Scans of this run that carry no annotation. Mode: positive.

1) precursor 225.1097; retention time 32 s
strong (>30%): 225.1098
weak (<5%): 87.0442 95.0490 97.0650 99.0441 103.0390 109.0648 155.9750 162.0910 165.0543 167.0704 179.0699 181.0493 191.0914 207.0648 207.0992 207.1381 208.0975

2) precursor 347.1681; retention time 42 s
strong (>30%): 347.1675
medium (5-30%): 104.1068 149.0599 169.0496
weak (<5%): 71.0492 95.0498 125.0592 167.0335 203.0526 219.0536 246.1328 320.3222

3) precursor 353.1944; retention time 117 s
strong (>30%): 353.1942
weak (<5%): 70.0655 81.0702 93.0700 95.0493 95.0855 97.0648 99.0441 109.0648 111.0806 123.0805 125.0597 137.0598 151.0755 167.0701 181.0490 335.1459 335.1841

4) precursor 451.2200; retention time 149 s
strong (>30%): 59.0496 81.0701 89.0598 93.0699 95.0491 95.0856 97.0648 99.0442 107.0858 109.0648 111.0805 123.0802 125.0963 149.0963 165.0909 231.1215 251.1255 433.2112

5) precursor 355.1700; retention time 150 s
strong (>30%): 74.0967 93.0700 95.0492 95.0856 97.0648 99.0441 107.0857 109.0649 123.0805 125.0598 125.0961 127.0753 135.0804 153.0911 167.1069 303.1577 321.1685 355.1718

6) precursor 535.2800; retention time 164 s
strong (>30%): 59.0496 71.0495 81.0700 83.0493 85.0649 93.0701 95.0493 95.0855 97.0648 99.0441 107.0856 109.0648 109.1014 123.0804 125.0961 127.0756 143.1067 149.0966

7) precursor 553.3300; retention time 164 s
strong (>30%): 69.0339 83.0491 95.0491 95.0853 97.0650 99.0439 107.0855 109.0647 121.1009 123.0803 125.0961 135.0805 137.0597 143.1062 149.0957 163.1118 181.0495 184.0732

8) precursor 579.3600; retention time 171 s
strong (>30%): 579.3530
medium (5-30%): 59.0496 81.0700 83.0493 95.0492 95.0855 97.0647 99.0441 107.0856 109.0649 111.0805 119.0859 123.0806 125.0963 135.0807 165.0907 227.1281 463.2714

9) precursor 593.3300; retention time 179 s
strong (>30%): 59.0496 593.3302
medium (5-30%): 81.0700 93.0699 95.0493 95.0856 97.0646 99.0443 107.0855 109.0650 111.0803 123.0805 125.0963 151.0752 213.1121 227.1278 261.1096 477.2437

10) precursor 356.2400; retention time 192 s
strong (>30%): 81.0701 83.0493 93.0699 95.0491 95.0856 99.0441 99.0804 107.0856 109.0649 109.1012 111.0804 123.0804 125.0961 133.1012 149.0962 153.0912 167.1069 321.2061

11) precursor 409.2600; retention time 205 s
strong (>30%): 59.0496 69.0702 81.0700 83.0857 89.0598 93.0699 95.0856 97.1012 99.0441 107.0856 109.0649 109.1012 111.1168 123.0804 125.0961 127.1117 195.1224 409.2567

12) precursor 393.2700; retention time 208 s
strong (>30%): 85.0649 93.0699 95.0856 99.0441 99.0805 107.0856 109.0648 109.1013 123.0805 125.0961 127.1117 147.1171 149.0961 163.1118 165.0910 205.1226 335.1883 353.2000

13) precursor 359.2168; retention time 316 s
strong (>30%): 105.0336 163.0754 359.2171
weak (<5%): 57.0704 301.2102

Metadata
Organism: Homo sapiens
Instrument: Q Exactive
Run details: extract: ethanol-water (9:1); method: C18 reverse phase, positive ESI, Q Exactive; material: arm skin swab; time: day 0
Tags: SEED, untargeted metabolomics, fecal
